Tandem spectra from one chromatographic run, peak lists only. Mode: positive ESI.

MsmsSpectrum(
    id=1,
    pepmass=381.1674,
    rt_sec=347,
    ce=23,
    m_z=[88.9782, 100.0766, 112.0828, 151.1128, 214.2673, 381.1671],
    y=[0.03, 0.02, 0.02, 0.02, 0.02, 1.00]
)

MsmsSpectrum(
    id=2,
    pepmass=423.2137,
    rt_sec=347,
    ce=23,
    m_z=[126.9034, 156.0441, 170.8771, 187.1505, 240.1314, 274.2695, 423.2143],
    y=[0.02, 0.03, 0.03, 0.02, 0.03, 0.02, 1.00]
)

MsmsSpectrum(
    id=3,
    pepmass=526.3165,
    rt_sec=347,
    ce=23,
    m_z=[59.9491, 72.0182, 225.2240, 244.9793, 260.2219, 266.7871, 327.2020, 356.2374, 484.7127],
    y=[0.39, 0.41, 0.41, 0.38, 0.39, 0.38, 1.00, 0.40, 0.35]
)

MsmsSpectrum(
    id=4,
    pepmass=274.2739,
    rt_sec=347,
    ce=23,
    m_z=[87.2311, 108.6756, 112.6654, 274.2740],
    y=[0.04, 0.04, 0.04, 1.00]
)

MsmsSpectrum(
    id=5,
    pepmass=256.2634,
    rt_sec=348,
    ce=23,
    m_z=[256.2632],
    y=[1.00]
)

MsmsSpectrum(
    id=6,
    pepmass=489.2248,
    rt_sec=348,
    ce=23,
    m_z=[83.0476, 88.9778, 100.0129, 107.1237, 237.7813, 311.6624, 377.1875, 433.2504, 489.2253],
    y=[0.03, 0.02, 0.02, 0.03, 0.03, 0.02, 0.02, 0.06, 1.00]
)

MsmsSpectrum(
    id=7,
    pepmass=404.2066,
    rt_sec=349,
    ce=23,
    m_z=[52.5640, 52.7043, 56.3798, 61.8182, 79.2974, 80.4723, 95.1244, 98.0960, 122.3305, 147.7973, 335.1058],
    y=[0.75, 0.73, 0.80, 0.84, 0.69, 0.80, 0.73, 0.79, 0.93, 0.78, 1.00]
)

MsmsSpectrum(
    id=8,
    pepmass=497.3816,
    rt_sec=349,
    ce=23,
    m_z=[62.9689, 74.0448, 97.0984, 103.9935, 153.0282, 155.9787, 213.9232, 285.7585, 445.4662, 485.3469, 497.3820],
    y=[0.13, 0.11, 0.12, 0.15, 0.12, 0.15, 0.12, 0.13, 0.12, 0.12, 1.00]
)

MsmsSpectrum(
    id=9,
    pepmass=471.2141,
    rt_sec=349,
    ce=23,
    m_z=[67.0286, 71.9819, 144.8920, 237.1339, 303.8208, 328.1169, 382.9510, 405.3227, 471.2148],
    y=[0.07, 0.07, 0.07, 0.13, 0.06, 0.08, 0.07, 0.08, 1.00]
)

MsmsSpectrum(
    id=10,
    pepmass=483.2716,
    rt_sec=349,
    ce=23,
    m_z=[55.8965, 133.0858, 177.1135, 214.7887, 229.2838, 243.7465, 439.2824, 467.3540],
    y=[0.76, 0.88, 0.86, 0.76, 0.72, 0.99, 0.83, 1.00]
)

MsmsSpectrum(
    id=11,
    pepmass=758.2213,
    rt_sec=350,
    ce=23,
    m_z=[91.0575, 149.0451, 167.0558, 184.0733, 202.0657, 221.0846, 225.0432, 239.0951, 281.0508, 295.1043, 299.0617, 341.0180, 355.0699, 359.0283, 415.0366, 429.0887, 503.1073, 758.2197],
    y=[0.06, 0.06, 0.08, 0.30, 0.07, 0.15, 0.10, 0.20, 0.29, 0.07, 1.00, 0.09, 0.43, 0.41, 0.42, 0.66, 0.62, 0.11]
)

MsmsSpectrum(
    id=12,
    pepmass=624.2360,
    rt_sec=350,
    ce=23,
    m_z=[84.0984, 111.0487, 295.1030, 355.0657, 496.7580, 590.3964],
    y=[0.91, 0.90, 1.00, 0.83, 0.89, 0.77]
)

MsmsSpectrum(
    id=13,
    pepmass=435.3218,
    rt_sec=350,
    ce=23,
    m_z=[69.0310, 176.7946, 212.2190],
    y=[0.86, 0.86, 1.00]
)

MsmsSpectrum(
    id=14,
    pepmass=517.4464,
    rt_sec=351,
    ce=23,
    m_z=[61.1280, 68.5357, 136.8132, 146.7640, 189.2621, 198.3086, 284.5602, 307.3180, 475.4003],
    y=[0.51, 0.48, 0.49, 0.46, 0.50, 0.64, 0.52, 0.62, 1.00]
)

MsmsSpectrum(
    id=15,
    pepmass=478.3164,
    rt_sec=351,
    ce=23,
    m_z=[67.8828, 83.0303, 100.8847, 119.1618, 235.2079, 244.2595, 266.3046, 429.6597],
    y=[1.00, 0.82, 0.94, 0.94, 0.79, 0.97, 0.95, 0.79]
)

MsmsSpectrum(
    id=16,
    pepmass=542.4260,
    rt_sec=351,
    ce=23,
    m_z=[69.9441, 133.0859, 312.9909, 323.7574, 374.0368, 525.3989, 542.4318],
    y=[0.48, 0.98, 0.57, 0.58, 0.51, 1.00, 0.63]
)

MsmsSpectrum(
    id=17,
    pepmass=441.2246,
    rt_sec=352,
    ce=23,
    m_z=[62.9579, 441.2245],
    y=[0.01, 1.00]
)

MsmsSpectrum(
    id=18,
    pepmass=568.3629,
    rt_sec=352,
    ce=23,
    m_z=[153.1277, 173.2075, 182.7969, 218.8616, 218.9547, 353.6547, 541.7192, 553.8159],
    y=[0.71, 0.77, 0.74, 0.78, 0.80, 0.77, 0.83, 1.00]
)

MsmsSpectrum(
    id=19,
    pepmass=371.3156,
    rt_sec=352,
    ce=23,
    m_z=[107.1209, 202.0889, 285.0096, 355.0706, 356.0691],
    y=[0.50, 0.95, 0.75, 1.00, 0.73]
)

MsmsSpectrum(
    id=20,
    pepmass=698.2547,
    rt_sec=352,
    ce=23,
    m_z=[75.0623, 77.0066, 80.0677, 202.0888, 221.0848, 239.0946, 295.1031, 299.0613, 357.8244, 369.1222, 459.1095, 606.2311],
    y=[0.33, 0.36, 0.34, 0.56, 0.65, 0.95, 1.00, 0.36, 0.39, 0.99, 0.34, 0.38]
)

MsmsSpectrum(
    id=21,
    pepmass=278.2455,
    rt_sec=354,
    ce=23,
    m_z=[55.0463, 57.0699, 149.0107, 149.0232, 182.2088, 221.0213, 222.1259, 278.2449],
    y=[0.17, 0.17, 0.15, 1.00, 0.15, 0.15, 0.15, 0.83]
)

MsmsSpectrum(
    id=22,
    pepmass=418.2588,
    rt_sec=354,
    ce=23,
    m_z=[93.9211, 103.0074, 201.9510],
    y=[1.00, 0.93, 0.96]
)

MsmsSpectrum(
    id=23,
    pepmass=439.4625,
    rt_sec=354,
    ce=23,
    m_z=[64.9412, 146.0601, 159.8085, 177.8416],
    y=[0.92, 0.98, 0.85, 1.00]
)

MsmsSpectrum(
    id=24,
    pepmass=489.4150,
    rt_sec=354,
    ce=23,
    m_z=[66.9857, 88.9782, 120.0719, 170.8396, 212.1573, 228.8532, 307.7697, 319.1862, 373.0572, 377.1888, 385.9887, 390.0416, 425.3419, 433.2499, 489.4177],
    y=[0.28, 0.37, 0.32, 0.31, 0.28, 0.31, 0.26, 0.28, 0.28, 0.74, 0.29, 0.30, 0.32, 1.00, 0.55]
)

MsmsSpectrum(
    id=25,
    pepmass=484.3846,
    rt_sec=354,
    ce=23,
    m_z=[133.0858, 177.1114, 380.3748, 467.3576],
    y=[0.51, 0.50, 0.37, 1.00]
)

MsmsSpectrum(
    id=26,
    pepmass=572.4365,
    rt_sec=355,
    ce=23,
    m_z=[70.0105, 70.0835, 89.0598, 92.0717, 133.0861, 266.1319, 555.4124, 572.4379],
    y=[0.59, 0.54, 1.00, 0.61, 0.86, 0.69, 0.81, 0.89]
)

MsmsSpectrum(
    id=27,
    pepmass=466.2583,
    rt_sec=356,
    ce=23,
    m_z=[74.9889, 213.9967, 285.3457],
    y=[0.89, 1.00, 1.00]
)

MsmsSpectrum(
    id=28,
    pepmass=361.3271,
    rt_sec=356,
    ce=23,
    m_z=[50.0009, 56.9076, 298.6872, 326.3245, 361.3274],
    y=[0.06, 0.06, 0.07, 0.07, 1.00]
)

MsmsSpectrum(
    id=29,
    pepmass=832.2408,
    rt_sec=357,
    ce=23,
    m_z=[108.9533, 115.0593, 120.9873, 202.0887, 211.9120, 221.0843, 225.0441, 239.0954, 281.0523, 299.0622, 355.0699, 355.0963, 359.0297, 415.0363, 429.0890, 543.0538, 617.3196, 776.5800],
    y=[0.06, 0.06, 0.07, 0.12, 0.07, 0.08, 0.06, 0.14, 0.11, 0.27, 1.00, 0.08, 0.08, 0.15, 0.14, 0.06, 0.08, 0.07]
)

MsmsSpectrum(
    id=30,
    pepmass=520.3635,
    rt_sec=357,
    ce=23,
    m_z=[98.9840, 126.1336, 310.9801, 317.8586, 336.7614, 382.4618, 383.3734, 510.9097],
    y=[0.92, 0.82, 0.75, 0.79, 0.73, 0.85, 1.00, 0.96]
)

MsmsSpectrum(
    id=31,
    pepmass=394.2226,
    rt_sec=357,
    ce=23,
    m_z=[69.9255, 85.0109, 97.8990, 123.8387, 146.9741, 209.8732, 317.8237],
    y=[0.71, 0.76, 0.66, 1.00, 0.70, 0.75, 0.75]
)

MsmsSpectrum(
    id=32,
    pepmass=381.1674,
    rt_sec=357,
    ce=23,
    m_z=[143.0225, 381.1669],
    y=[0.02, 1.00]
)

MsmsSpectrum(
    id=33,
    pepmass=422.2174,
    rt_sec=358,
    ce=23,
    m_z=[56.1662, 61.1296, 65.2080, 65.5974, 67.6778, 138.8627, 373.8796],
    y=[0.95, 0.81, 1.00, 0.79, 0.92, 0.92, 0.97]
)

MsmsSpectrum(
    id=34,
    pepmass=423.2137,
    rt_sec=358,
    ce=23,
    m_z=[89.0596, 94.1122, 294.2844, 423.2139],
    y=[0.03, 0.03, 0.02, 1.00]
)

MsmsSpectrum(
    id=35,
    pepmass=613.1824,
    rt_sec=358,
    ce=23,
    m_z=[157.0763, 294.8816, 348.0576, 355.0687, 356.0707, 357.0703, 358.0678, 384.3839, 454.9286, 471.6584, 535.6758],
    y=[0.26, 0.30, 0.35, 0.38, 0.45, 1.00, 0.91, 0.31, 0.34, 0.32, 0.36]
)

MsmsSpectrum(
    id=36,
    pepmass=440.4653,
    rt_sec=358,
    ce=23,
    m_z=[51.2410, 55.6142, 61.2301, 63.2443, 66.5618, 70.8161, 76.9089, 82.5864, 139.7206, 157.3376, 163.1543],
    y=[0.70, 0.68, 0.78, 0.68, 0.68, 0.68, 1.00, 0.73, 0.72, 0.73, 0.81]
)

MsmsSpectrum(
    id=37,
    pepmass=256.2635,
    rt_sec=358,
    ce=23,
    m_z=[256.2633],
    y=[1.00]
)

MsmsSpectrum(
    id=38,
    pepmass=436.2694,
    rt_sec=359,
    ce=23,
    m_z=[59.0030, 88.0577, 97.9763, 233.2464, 255.9508, 341.8030],
    y=[0.93, 0.78, 0.85, 1.00, 0.79, 0.97]
)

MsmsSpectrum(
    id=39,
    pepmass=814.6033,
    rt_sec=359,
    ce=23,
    m_z=[106.1444, 176.1526, 339.2893, 603.5372, 628.0255, 629.5481, 771.6574],
    y=[0.08, 0.08, 1.00, 0.60, 0.09, 0.37, 0.09]
)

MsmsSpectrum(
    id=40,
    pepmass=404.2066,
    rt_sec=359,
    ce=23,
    m_z=[89.0433, 175.9270, 191.1867, 344.3368, 404.2053],
    y=[0.63, 0.75, 0.78, 0.61, 1.00]
)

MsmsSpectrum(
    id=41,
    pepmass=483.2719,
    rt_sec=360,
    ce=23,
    m_z=[60.9632, 70.9980, 89.0594, 133.0860, 202.0663, 225.8813, 267.0627, 275.2035, 325.2117, 328.2129, 336.9086, 467.3564],
    y=[0.65, 0.69, 1.00, 0.89, 0.76, 0.72, 0.67, 0.69, 0.90, 0.73, 0.78, 0.87]
)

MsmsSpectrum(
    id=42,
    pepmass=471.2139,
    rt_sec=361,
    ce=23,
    m_z=[58.0032, 60.8913, 114.0253, 133.9255, 237.1331, 253.0377, 336.9805, 364.6709, 380.4553, 471.2147],
    y=[0.08, 0.07, 0.07, 0.08, 0.17, 0.08, 0.08, 0.08, 0.09, 1.00]
)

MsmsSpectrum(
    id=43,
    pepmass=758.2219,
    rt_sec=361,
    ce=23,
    m_z=[80.9478, 149.0450, 167.0556, 184.0732, 221.0848, 225.0430, 239.0955, 281.0510, 295.1031, 299.0616, 341.0184, 344.9758, 355.0699, 359.0286, 415.0362, 429.0885, 503.1074, 758.2239],
    y=[0.04, 0.12, 0.06, 0.26, 0.13, 0.09, 0.15, 0.33, 0.06, 1.00, 0.10, 0.05, 0.44, 0.39, 0.45, 0.56, 0.56, 0.08]
)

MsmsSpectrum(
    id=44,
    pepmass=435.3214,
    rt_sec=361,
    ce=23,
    m_z=[76.8748, 154.2038, 183.9941],
    y=[0.92, 1.00, 0.92]
)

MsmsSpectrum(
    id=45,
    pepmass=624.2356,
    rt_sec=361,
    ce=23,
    m_z=[239.0953, 245.0917, 271.9688, 292.8342, 295.0157, 295.1038, 327.9775],
    y=[1.00, 0.76, 0.71, 0.89, 0.80, 0.87, 0.84]
)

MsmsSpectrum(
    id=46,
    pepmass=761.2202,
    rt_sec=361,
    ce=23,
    m_z=[88.9783, 108.8633, 132.0435, 184.0733, 187.1533, 202.0658, 202.0889, 299.0614, 300.0628, 301.0605, 356.2576, 357.0322, 357.0668, 412.8649, 416.0376, 429.0875, 431.0856, 724.8522],
    y=[0.12, 0.08, 0.09, 1.00, 0.08, 0.10, 0.13, 0.16, 0.13, 0.11, 0.08, 0.08, 0.10, 0.08, 0.12, 0.15, 0.19, 0.08]
)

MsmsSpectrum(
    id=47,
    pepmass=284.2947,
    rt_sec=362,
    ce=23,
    m_z=[284.2945],
    y=[1.00]
)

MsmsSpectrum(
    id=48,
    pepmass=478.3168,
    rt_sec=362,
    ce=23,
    m_z=[50.9632, 250.9804, 299.8144, 321.8800, 356.9502],
    y=[0.94, 1.00, 0.96, 0.84, 0.95]
)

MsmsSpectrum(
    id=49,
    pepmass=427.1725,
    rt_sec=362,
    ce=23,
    m_z=[57.9887, 64.9194, 144.9015, 202.0889, 251.8798, 283.1071, 367.9496, 400.0871, 427.1726],
    y=[0.05, 0.05, 0.06, 0.10, 0.05, 0.06, 0.05, 0.06, 1.00]
)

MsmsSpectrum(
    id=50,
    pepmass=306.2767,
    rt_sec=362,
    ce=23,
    m_z=[66.0037, 108.8436, 146.0665, 306.2761],
    y=[0.15, 0.16, 0.17, 1.00]
)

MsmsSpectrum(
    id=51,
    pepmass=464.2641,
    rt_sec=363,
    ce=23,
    m_z=[50.8444, 51.1818, 55.2985, 59.4288, 60.7856, 61.2728, 92.7836, 95.5228, 148.4095, 176.6152, 191.2122, 356.1554],
    y=[0.89, 1.00, 0.79, 0.88, 0.80, 0.87, 0.80, 0.85, 0.87, 0.83, 0.81, 0.91]
)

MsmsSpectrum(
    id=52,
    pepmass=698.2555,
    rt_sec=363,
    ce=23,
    m_z=[80.9478, 221.0851, 239.0947, 261.0635, 275.0683, 295.1034, 299.0620, 329.2428, 369.1212],
    y=[0.36, 0.54, 0.85, 0.37, 0.33, 1.00, 0.40, 0.32, 0.34]
)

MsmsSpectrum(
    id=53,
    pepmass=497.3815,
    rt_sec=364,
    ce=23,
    m_z=[73.0374, 93.0652, 162.9151, 184.1308, 267.1770, 296.1384, 411.4425, 497.3826],
    y=[0.12, 0.11, 0.12, 0.10, 0.12, 0.11, 0.14, 1.00]
)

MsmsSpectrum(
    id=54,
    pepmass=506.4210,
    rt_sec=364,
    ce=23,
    m_z=[59.6432, 63.4073, 64.1475, 117.9015, 121.5252, 135.3001, 151.1410, 183.7666, 289.8690],
    y=[0.77, 0.79, 0.84, 0.89, 0.78, 0.74, 0.76, 1.00, 0.88]
)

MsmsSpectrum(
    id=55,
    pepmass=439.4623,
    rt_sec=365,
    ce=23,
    m_z=[60.9551, 71.0792, 117.9822, 155.9808, 202.0889, 229.2885, 272.3348, 274.3044],
    y=[0.61, 0.57, 0.57, 0.55, 1.00, 0.50, 0.52, 0.52]
)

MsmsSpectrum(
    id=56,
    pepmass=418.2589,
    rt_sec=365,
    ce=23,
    m_z=[57.0434, 60.9006, 86.9623, 98.8724, 372.0418],
    y=[0.88, 0.99, 0.79, 1.00, 0.90]
)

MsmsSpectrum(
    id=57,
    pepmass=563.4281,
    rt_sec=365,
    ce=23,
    m_z=[563.4278],
    y=[1.00]
)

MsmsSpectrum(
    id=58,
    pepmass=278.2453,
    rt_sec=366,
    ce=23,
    m_z=[56.0419, 60.0321, 66.0646, 68.0981, 149.0232, 278.2452],
    y=[0.15, 0.17, 0.22, 0.17, 0.84, 1.00]
)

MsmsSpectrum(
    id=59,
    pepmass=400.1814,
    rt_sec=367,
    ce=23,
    m_z=[52.9177, 61.9540, 91.9898, 116.1073, 127.1118, 169.9396, 283.9384, 400.1811],
    y=[0.03, 0.03, 0.03, 0.03, 0.04, 0.03, 0.03, 1.00]
)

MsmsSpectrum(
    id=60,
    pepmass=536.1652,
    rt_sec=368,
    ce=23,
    m_z=[182.8772, 208.9437, 251.1903, 281.0503, 299.0622, 415.0365, 496.3546, 503.1071],
    y=[0.20, 0.21, 0.21, 0.29, 1.00, 0.89, 0.23, 0.41]
)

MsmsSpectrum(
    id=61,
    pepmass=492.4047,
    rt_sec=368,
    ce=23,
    m_z=[65.9895, 197.7949, 348.8774, 379.2762, 436.2027],
    y=[0.85, 1.00, 0.96, 0.89, 0.96]
)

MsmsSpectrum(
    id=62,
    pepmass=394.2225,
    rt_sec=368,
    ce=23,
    m_z=[101.9306, 175.9150, 184.2089, 258.1811, 258.8003, 264.7628, 325.8183],
    y=[0.81, 1.00, 0.77, 0.91, 0.80, 0.90, 0.85]
)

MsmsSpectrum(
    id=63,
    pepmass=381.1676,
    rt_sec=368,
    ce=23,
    m_z=[161.8249, 202.0376, 205.0460, 316.8776, 381.1672],
    y=[0.02, 0.02, 0.02, 0.02, 1.00]
)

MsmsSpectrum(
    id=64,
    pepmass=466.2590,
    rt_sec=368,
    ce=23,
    m_z=[68.0277, 98.1023, 118.0505, 161.9476, 187.0251, 263.1061, 347.9247],
    y=[1.00, 0.99, 1.00, 0.91, 1.00, 0.88, 0.92]
)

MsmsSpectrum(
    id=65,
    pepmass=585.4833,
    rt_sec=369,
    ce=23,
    m_z=[86.8763, 204.2343, 233.7740, 273.1376, 402.7904],
    y=[0.94, 0.94, 0.99, 1.00, 0.93]
)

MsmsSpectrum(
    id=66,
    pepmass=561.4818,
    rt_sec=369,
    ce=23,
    m_z=[60.9229, 69.0622, 73.0955, 76.9085, 111.0243, 379.2804],
    y=[0.84, 0.74, 0.89, 1.00, 0.86, 0.90]
)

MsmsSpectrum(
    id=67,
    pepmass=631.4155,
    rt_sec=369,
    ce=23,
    m_z=[129.9419, 196.1620, 340.2878, 383.0518, 563.4274],
    y=[0.19, 0.21, 0.19, 0.19, 1.00]
)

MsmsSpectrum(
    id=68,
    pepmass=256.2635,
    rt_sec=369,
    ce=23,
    m_z=[256.2632],
    y=[1.00]
)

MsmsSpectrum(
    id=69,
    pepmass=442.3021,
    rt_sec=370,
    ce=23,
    m_z=[221.2556, 223.8389, 351.1428, 442.3004],
    y=[0.03, 0.03, 0.03, 1.00]
)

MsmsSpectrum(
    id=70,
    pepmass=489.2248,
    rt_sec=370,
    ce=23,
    m_z=[88.9784, 128.9932, 168.9719, 250.2109, 321.1259, 328.7560, 359.1531, 377.1873, 433.2121, 433.2500, 489.2253],
    y=[0.02, 0.02, 0.02, 0.02, 0.02, 0.02, 0.02, 0.57, 0.04, 0.66, 1.00]
)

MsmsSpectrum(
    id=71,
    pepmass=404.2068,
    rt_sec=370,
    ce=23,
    m_z=[52.2972, 64.4298, 64.8881, 67.7332, 82.3582, 92.7635, 118.2627, 132.7424, 135.0283, 143.5793, 221.5856, 314.4425],
    y=[0.79, 0.82, 0.76, 0.75, 0.92, 1.00, 0.80, 0.75, 0.73, 0.73, 0.86, 0.86]
)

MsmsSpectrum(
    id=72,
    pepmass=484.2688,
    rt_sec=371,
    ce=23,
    m_z=[133.0860, 383.4342, 464.4222, 467.3576, 484.2746],
    y=[0.17, 0.10, 0.09, 0.17, 1.00]
)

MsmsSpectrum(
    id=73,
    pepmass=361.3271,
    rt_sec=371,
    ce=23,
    m_z=[77.0049, 83.9989, 88.9780, 111.9391, 132.9788, 161.1942, 172.9954, 177.1491, 203.1693, 361.3269],
    y=[0.07, 0.07, 0.11, 0.07, 0.09, 0.07, 0.08, 0.07, 0.07, 1.00]
)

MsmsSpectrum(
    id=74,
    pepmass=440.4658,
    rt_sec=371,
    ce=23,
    m_z=[50.5282, 58.3341, 62.6746, 75.8057, 76.6819, 93.7617, 114.3975, 118.1856, 142.4948],
    y=[0.82, 0.85, 0.92, 0.82, 0.97, 1.00, 0.81, 0.88, 0.93]
)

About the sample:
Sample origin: Homo sapiens
Acquired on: Thermo Orbitrap Exploris 240
Study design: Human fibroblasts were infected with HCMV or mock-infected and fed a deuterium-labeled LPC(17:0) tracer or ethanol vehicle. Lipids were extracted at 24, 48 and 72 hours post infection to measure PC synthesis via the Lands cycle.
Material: cultured fibroblast cells
Time: 48 hours post infection
Treatment: HCMV infection (TB40/E-GFP)
Strain: HFF-hTERT fibroblasts
Run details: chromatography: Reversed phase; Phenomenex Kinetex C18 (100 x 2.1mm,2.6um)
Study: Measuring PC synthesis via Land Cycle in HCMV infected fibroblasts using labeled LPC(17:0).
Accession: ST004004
